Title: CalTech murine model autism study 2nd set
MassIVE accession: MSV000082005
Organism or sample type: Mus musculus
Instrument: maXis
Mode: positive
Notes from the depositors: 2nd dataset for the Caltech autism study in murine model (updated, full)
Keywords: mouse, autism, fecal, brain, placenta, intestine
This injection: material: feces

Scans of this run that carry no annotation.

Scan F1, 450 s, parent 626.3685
strong (>30%): 626.3666 286.0679 292.3009
medium (5-30%): 534.3149 293.3052 535.3166 390.2785 310.3083 624.0530 243.0223 623.0325 624.2412 296.0565 623.2063 130.0883 242.2829 207.0113 606.3710 609.3703 412.3919 236.0652 427.3582 572.3388 372.3354 486.7643 149.0878 534.3733 109.0292 531.3307 245.9445 249.7307 306.2676 624.3751
weak (<5%): 287.0829 517.1877 86.0606

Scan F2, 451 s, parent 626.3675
strong (>30%): 626.3629 286.0674 292.2984
medium (5-30%): 534.3157 293.3069 243.0208 390.2801 535.3190 310.3063 624.3596 250.0492 623.0261 299.2679 372.2735 397.2197 409.3117 288.0713 623.4246 428.3476 290.8717 623.2048 134.0571 207.0028 208.0653 427.3112 171.0025 357.1754 395.3069 623.3314
weak (<5%): 144.0420 184.0386 462.7388 225.0191 123.0456 474.3829 510.2351

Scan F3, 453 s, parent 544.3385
strong (>30%): 544.3337 485.2601
medium (5-30%): 104.1070 541.3284 541.8351 486.2605 146.9799 86.0987 519.0109 507.4884 509.9986 339.2942 542.3283
weak (<5%): 184.0711 500.7643 350.1511 445.7218 487.2571 531.2766 541.1929 448.7573 116.0267 202.1192 271.1180 500.2980 151.0578 217.0315 361.0316 164.9896 210.9655 213.9617 102.9764 171.0561 228.9884 237.0154 250.9115

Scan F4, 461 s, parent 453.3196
strong (>30%): 453.3184
weak (<5%): 437.3440 201.1629 261.1893 193.1583 177.1664 135.1198 133.1021 313.2751 119.0925 215.1785 159.1154 361.2796 287.1982 145.0909 153.1273 451.7705 231.1772 409.7530 81.0659 187.1497 86.0963 173.1375 301.2135 377.2763 438.3386 149.1238 451.2649 123.0521 247.1860 368.1888 95.0859 189.1601 217.1780 219.1723 306.1078

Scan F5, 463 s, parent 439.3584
strong (>30%): 439.3609
medium (5-30%): 421.3399 177.1647 437.3347 271.1946 199.1493 121.1030 95.0833 201.1618 161.1333 245.1915 147.1193 203.1794 285.2245 351.2803 171.1147 395.2793 189.1608 191.1810 422.3600 157.1031 135.1192 173.1330 341.2787 155.0078 423.3344 133.0952 107.0825 187.1457 287.2395 378.7829 139.1154 219.1421 231.1728 255.2084 129.1031

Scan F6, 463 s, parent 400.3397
strong (>30%): 400.3419 85.0287
medium (5-30%): 341.2725 364.3214 138.0744 398.3505 140.9849 398.2924
weak (<5%): 377.8000 151.1526 355.0476 369.1877 208.0244 283.2696 357.2259 121.1001 131.0036 138.0524 338.3146 204.1848 375.2154 381.3153 209.1344 81.0647 135.1188 305.2411 124.0482 191.1685 197.0827 207.1684 209.8169 120.0783 232.0936 345.8852 210.9672 262.9243

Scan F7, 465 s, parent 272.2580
strong (>30%): 272.2563
medium (5-30%): 254.2425 244.2674 136.9303 104.1043 226.1242 220.0905 178.1154 235.0883 207.1372 244.2372 213.9816 230.1627 195.1132 225.0826 170.1170 270.3168 228.9716 163.1413 268.1620 246.9930

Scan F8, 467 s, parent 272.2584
strong (>30%): 272.2563 244.2590
medium (5-30%): 268.1413 260.3221 120.9783 257.0747 230.1672 239.1168 248.1566 247.9979 200.0102 95.0876 184.0810 254.8009 211.2067 237.1431 153.0438 229.1908 172.0111 243.1573
weak (<5%): 226.2523 190.9656 245.2603 254.2397

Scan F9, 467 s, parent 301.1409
strong (>30%): 301.1391
medium (5-30%): 273.9112 288.1820 290.1987 299.2571 205.1657 282.3023 93.0501 130.0594 275.1465 115.0490 126.1396 254.2474 203.0230 262.1210 211.1453 241.1284 125.1181 179.0015 249.1382 260.1432 282.2385
weak (<5%): 180.0174 135.1173 253.0719 203.0642 258.9293 276.1631 180.9971 220.2092 245.2238 131.0375 146.1010 154.9393 175.1516 184.1243

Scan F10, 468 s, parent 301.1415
strong (>30%): 301.1389
medium (5-30%): 241.1525 282.2427 299.2761 141.0756 254.2430 176.1473 223.1033 231.1322 259.1859 106.9872 226.1836 249.0769 292.1846 272.1103 283.1473 184.9826 109.1003 281.2332
weak (<5%): 299.0327 299.3119 174.9736 205.0162 245.0746 189.1423 127.1135 263.2337 141.9816 294.0864

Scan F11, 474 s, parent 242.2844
strong (>30%): 242.2808
medium (5-30%): 183.0598 111.1120 140.9722 184.0916 230.1079 185.1225 185.0823 194.9987 213.1451 85.0980
weak (<5%): 215.8633 162.0172

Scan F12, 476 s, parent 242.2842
strong (>30%): 242.2861
medium (5-30%): 165.1013 178.0696 168.1395 210.1465 236.9527 172.0807 231.0251 161.1347 223.2019 85.1013
weak (<5%): 202.9193

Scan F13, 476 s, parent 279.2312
strong (>30%): 123.0804 81.0695 223.1707 149.0151 172.9531 99.0812 147.0319 109.1016 111.0769 250.7384 85.0305 151.1115 153.1293 97.0985 165.0408 256.2276 261.0336 139.1051 212.1714 254.0901 134.1074 195.1418 238.1575 261.2163 79.0573 239.1990 249.1685 261.1107 182.9973 183.1698 209.1385 166.1248 177.1170 232.0003 121.0899 137.1309

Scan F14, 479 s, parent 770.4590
strong (>30%): 752.4534 770.4626 623.4215
medium (5-30%): 145.0602 753.4468 445.3836 520.3982 193.0648 217.1242 741.8976 130.0518 377.2487 275.1093 233.0622 310.0815 470.3296 504.3575 624.4083 452.3083 578.6022 677.4054 366.6902 213.1628 345.2516 767.5504 468.1913 477.3364 203.0468 325.2390 551.2456 430.9231 261.2116 366.0571 126.0478 327.1051 404.1989

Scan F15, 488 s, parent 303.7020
strong (>30%): 292.1960
medium (5-30%): 292.6981 233.1593 260.1675 293.1957 281.1827 272.1806 301.1976 263.1779 121.0941 118.9222 163.0934 97.9928 242.1603 184.0636 211.2042 172.9525 301.7013 303.7002 88.0404 233.0112
weak (<5%): 289.6899 251.1621 222.1400 286.2379 134.0133 272.2205 301.1622 173.1413 201.1587 136.1196 186.0979 123.1144 215.1805 272.7482 147.1172

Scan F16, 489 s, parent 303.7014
strong (>30%): 292.1919 292.6937
medium (5-30%): 260.1712 251.1662 242.1624 289.6891 293.1925 215.1804 119.0866 201.1670 301.1940 283.6992 233.1586 272.1796 145.1017 211.1375 116.0018 280.8519 136.9283 277.1672 121.1029 274.1802 106.0615 191.1285 271.1649 210.9632 234.1552 259.1602 299.7055 111.1179 161.0198 238.1517 185.1287 249.1477 290.7008 190.1672

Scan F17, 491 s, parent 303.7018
strong (>30%): 292.1945
medium (5-30%): 260.1724 280.6886 292.6953 299.6778 281.1862 291.1658 290.1889 147.1151 242.1587 121.0983 95.0861 293.6915 177.1640 97.9910 161.0482 224.1524 301.2023 173.1301 179.0554 233.1548 272.1846 238.1673 134.1068 279.1695 300.1793 123.1177 301.7052 175.1064 254.1738 301.6712 167.1110 303.7036 272.1632 278.1836 122.1054

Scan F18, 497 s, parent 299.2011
strong (>30%): 299.2033 249.1723 240.1664
medium (5-30%): 296.6987 288.2021 287.6940 258.1848 231.1628 160.0394 232.1566 110.1060 154.9911 291.1510 115.9589 145.1024 247.0857 287.8683 122.1030 123.1157 161.1302 297.2558 135.1162 175.0321 291.2003 187.1491 211.0784 211.1391 232.1890 290.7028 95.0841 139.0202 159.0892 191.1232 107.0872 167.1410

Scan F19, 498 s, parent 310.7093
strong (>30%): 299.2018 240.1638 308.2054 299.7042
medium (5-30%): 231.1566 296.6946 249.1666 300.2054 308.7104 310.7065 292.2607 287.6903 175.1460 121.1032 297.2029 135.1173 189.1635 116.0020 147.1160
weak (<5%): 309.2038 215.1792 309.1286 297.6970 178.1688 177.1640 214.1546 239.1470 257.1173 270.1958 97.9917 300.0188 158.1082 179.1744 211.1450 221.0842 229.1919

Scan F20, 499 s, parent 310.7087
strong (>30%): 299.2010 240.1651
medium (5-30%): 299.7028 249.1700 308.7051 231.1603 308.2045 287.6959 300.2023 258.1701 310.7075 297.1976 296.6948
weak (<5%): 301.1951 161.1296 157.0277 149.1322 288.1995 195.1234 241.1628 81.0699 215.1816 222.1483 121.1003 131.0824 292.2686 308.1676 119.0869 97.9942 109.0995 116.0014 229.1964 285.8465 309.1340 175.1517 221.1460

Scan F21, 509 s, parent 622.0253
strong (>30%): 622.0281 321.2388
medium (5-30%): 393.9662 371.2074 297.2370 539.9890 583.2682 619.4410 152.0692 265.9416 619.4771 322.2398 135.8225 186.0751 333.9460 353.2026 477.9859 574.2462 319.3564 477.7334
weak (<5%): 302.9880 559.6809 588.3289 382.2810 577.3568 222.9805 230.1564 291.9363 425.3464 435.2393 199.0658 322.2747 602.4529 605.3777 250.1731 275.2076

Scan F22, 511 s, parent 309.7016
strong (>30%): 298.1901 298.6950 239.1590 248.1595 286.6875 295.6887
medium (5-30%): 309.7011 296.1971 307.2013 97.9906 116.0026 299.1963 287.1831 266.1709 173.1294 181.1043 289.9967 149.1233 206.2465 119.0821 269.8794 165.1090 240.9029 201.0854 257.1591 307.6921 217.2066 232.1830 163.1870 199.1453 245.1113 271.2097 97.0664 169.0874 250.1344 287.6826

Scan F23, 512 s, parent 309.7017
strong (>30%): 298.1930 239.1566 248.1642
medium (5-30%): 298.6972 307.1960 295.6884 257.1681 286.6828 230.1550 307.6960 289.1829 241.1524 157.1032 97.0983 189.1282 161.1324 173.1279 119.0907
weak (<5%): 221.1434 131.0869 135.1157 175.0880 299.6974 273.2518 156.0362 267.7588 307.1205 193.1239 209.1320 289.3618 146.0625 203.1410 277.9594 296.1893 304.6905 177.1696

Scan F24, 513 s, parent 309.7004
strong (>30%): 298.1924 298.6931 239.1567 248.1607
medium (5-30%): 307.1945 230.1515 307.7005 295.6852 299.1987 286.6888 257.1644 309.6995 159.0319 123.1189 296.1912 287.1910 161.1327 300.1862 181.1089 296.0995 301.1422
weak (<5%): 133.1059 299.6904 97.9862 200.1471 304.7052 248.1123 271.2086 206.1852 239.1944 242.1534 280.1715 147.1170 248.0506 83.0860 304.9480

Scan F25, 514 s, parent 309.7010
strong (>30%): 298.1937 298.6943 307.1982 239.1564
medium (5-30%): 248.1656 307.7033 299.1996 257.1687 286.6854 123.1145 240.1633 135.1201 247.1384
weak (<5%): 109.1013 295.6891 296.1971 230.1514 121.1020 284.1855 116.0067 299.7014 304.6911 107.0863 232.1481 139.0143 261.9322 227.1774 241.1439 163.9932 287.1736 309.6983 258.1511 278.1828 297.1257 110.9955 215.9646

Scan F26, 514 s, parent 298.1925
strong (>30%): 239.1545 97.9931 257.1578 298.1881 258.2792 205.1980 173.1301 281.2009 283.8605 190.0594 295.6807
medium (5-30%): 191.1373 289.3393 296.2716 181.1057 287.1758 83.0469 179.1418 287.2250 139.1385 294.3568 123.0405 222.0549 233.9000 139.1125 203.1778 249.0975 278.2048 109.1025 111.1182 130.9759 171.0309 211.0997 243.2279 156.1447 233.1347

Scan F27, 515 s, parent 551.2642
strong (>30%): 551.2660
medium (5-30%): 523.2788 435.2161 451.2566 421.2003 421.2434 495.3011
weak (<5%): 463.2229 495.2637 509.2453 104.1057 423.2575 536.2402 436.1588 450.2424 548.3033 524.2703 339.2935 408.2349 376.1463 406.1843 211.1226 452.2505 496.2754 119.0825 522.2501 422.2365 449.2281 537.2198 541.9554 185.0852 436.2256 507.2504 271.1398 145.0846 432.1931

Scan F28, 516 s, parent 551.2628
strong (>30%): 551.2648
medium (5-30%): 523.2714
weak (<5%): 524.2706 548.3051 549.2990 508.2358 463.2255 536.2493 269.1155 300.1544 407.2284 449.2219 450.2398 208.1143 408.2266 480.2464 532.0205 407.1810 435.2069 423.2664 410.1431 421.2162 510.2430 479.2781 533.2582 537.0104 184.0800 495.2617 518.9656 464.2636 521.9870 437.2247 443.3770 508.1620 529.0026 241.0750

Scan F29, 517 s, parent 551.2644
strong (>30%): 551.2672
medium (5-30%): 523.2690 495.2631 400.3037 524.2785 549.4843 435.2103 449.2287 93.0725 444.0995 477.2270 528.9876 373.0806 452.2508
weak (<5%): 548.3269 140.1136 508.2366 539.4941 167.0187 265.1369 472.7122 496.2700 346.1750 531.3478 537.4692 236.0132 405.2030 411.0954 172.1173 483.7876 494.2420 300.1577 408.2221 530.2061 549.3139 200.1045

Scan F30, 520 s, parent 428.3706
strong (>30%): 428.3710 85.0290
medium (5-30%): 409.3425 426.2665 177.1630 144.1015 233.2023 143.1049 161.1341 133.1002 227.1771 410.3471 391.3316 274.2186 426.3505 196.1257 277.2174 165.1269 178.1642 95.0875
weak (<5%): 159.1122 233.1382 255.1295 319.2263 412.3636 413.2248 121.0987 122.1080 215.1882 117.0692 173.1317 127.1082 225.1591 255.2094 309.2671 114.0684

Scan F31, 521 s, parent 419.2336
strong (>30%): 419.2321
medium (5-30%): 155.0110 335.1749 363.1728 145.1023 98.9866 417.3007 214.1236 203.1167 109.1037 243.2104 202.1176 399.2818 376.2130 183.0431 213.1083 225.1042 295.2413 318.2818 167.0252 259.1124 240.1341 318.1443 131.0890 147.1156 153.0386 305.1636 161.1349 319.1848 185.1346 371.1827 390.1917 189.0764 215.1772 225.1608 337.1990

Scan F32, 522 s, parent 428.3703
strong (>30%): 428.3742
medium (5-30%): 85.0279 426.3446 369.2988 133.1022 409.3391 394.2281 426.2743 337.2060 409.3687 178.1672 399.2534 403.4924
weak (<5%): 232.2193 137.0622 135.1114 145.1051 177.1624 223.1524 393.2443 355.2085 338.2049 175.1517 148.9953 235.1940 314.2511 409.2736 410.4320 126.0494 217.1924 251.7304 289.1621 423.2989 97.0992 223.1720 123.1156

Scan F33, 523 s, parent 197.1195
strong (>30%): 149.0119 131.0018 167.0245
medium (5-30%): 197.1208 81.0720 95.0869 168.0323 79.0319 121.0995 174.9754 133.1029 150.9860 174.0647 163.9233 116.9873 189.1643 97.1009 118.9912 134.9986 135.1184
weak (<5%): 133.0096 97.0657 105.0683 175.1496 98.9784 153.0070 163.1451 151.9632 161.1376 152.9635 109.0982 123.0810 131.0277 168.0764 147.1191 178.1674

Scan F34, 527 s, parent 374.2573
strong (>30%): 374.2580
medium (5-30%): 337.2029 149.0126 263.2359 167.0221 131.0043 206.1266 123.1178 243.1409 319.1945
weak (<5%): 112.0272 338.2033 197.1208 223.0475 264.2347 168.0272 356.2115 337.2747 175.1487 81.0712 355.2841 149.1381 259.1002 161.1334 354.7703 90.0142 236.0776 97.0907 355.2103 263.1969 321.0541 347.2984 112.9952 157.0974 111.0820 243.2055

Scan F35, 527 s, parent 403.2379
strong (>30%): 403.2399
medium (5-30%): 373.1901 188.1084 228.1386 401.2620 202.1223 174.0904 213.1151 388.2202 173.0837 345.1616 189.1084 387.2086
weak (<5%): 175.0930 359.1783 311.2419 374.1914 333.1557 347.1973 198.0925 332.1436 190.1078 200.1058 161.1313 266.1493 389.2182 301.0976 348.1673 176.1064 374.2524 305.1684 293.2252 251.1316 133.0626 212.1105 299.1586

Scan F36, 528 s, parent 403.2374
strong (>30%): 403.2383
medium (5-30%): 401.2668 228.1373 188.1056 373.1924 388.2146 174.0916 216.1373 387.2088
weak (<5%): 202.1225 213.1159 345.1615 198.0928 311.2355 333.1622 374.1931 173.0858 187.1010 374.2590 307.1476 213.0774 347.1658 276.1289 332.1577 358.1696 203.1173 215.1232 251.1305 305.1585 320.1495 360.1813 266.1528 316.1232 374.7702 155.0153 273.0995

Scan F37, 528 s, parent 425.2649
strong (>30%): 425.2681 423.3651
medium (5-30%): 203.1815 189.1598 257.2267 409.3559 405.3580 255.2073 122.1025 153.1310 256.2115 163.1486 243.2116 406.2165 105.0751 119.0837 159.1136 270.2313 384.3730 423.2577 107.0822 229.1963 341.2793 177.1669 97.0878 243.1871 355.2480 167.1417 174.1419 187.1486 201.1613 402.2789 423.3004 130.0531 121.1020 129.0627

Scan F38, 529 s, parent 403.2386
strong (>30%): 403.2362 401.2663
medium (5-30%): 188.1048 228.1373 388.2171 174.0918 202.1219 345.1591
weak (<5%): 373.1911 387.2108 176.1081 347.1773 359.1725 389.2139 276.1002 333.1615 323.2528 374.2017 137.0479 386.2026 336.7405 290.1391 401.3575 173.0807 346.1620 385.2376 189.1139 263.2423 305.1348 317.1913 360.1806 317.1629 164.1402 198.0875 316.1539 203.1315

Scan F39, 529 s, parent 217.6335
strong (>30%): 197.1185 206.1240
medium (5-30%): 149.0110 174.1094 167.0154 192.1172 206.1014 131.0068 135.9236 183.1092 185.0308 195.1255 95.0869 175.0383 194.1127 203.1015 209.8430 213.0750 81.0686 215.1307 111.9765 133.9335 145.0408 197.0836 194.0381 148.9698 196.1188 171.0278 193.9993 119.0173 110.1038 207.0201 172.9669 193.1238 176.1191 198.0441

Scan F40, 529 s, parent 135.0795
strong (>30%): 135.0810
medium (5-30%): 95.0491 108.0526 119.0468 107.0470
weak (<5%): 117.9321 117.9614 93.0655
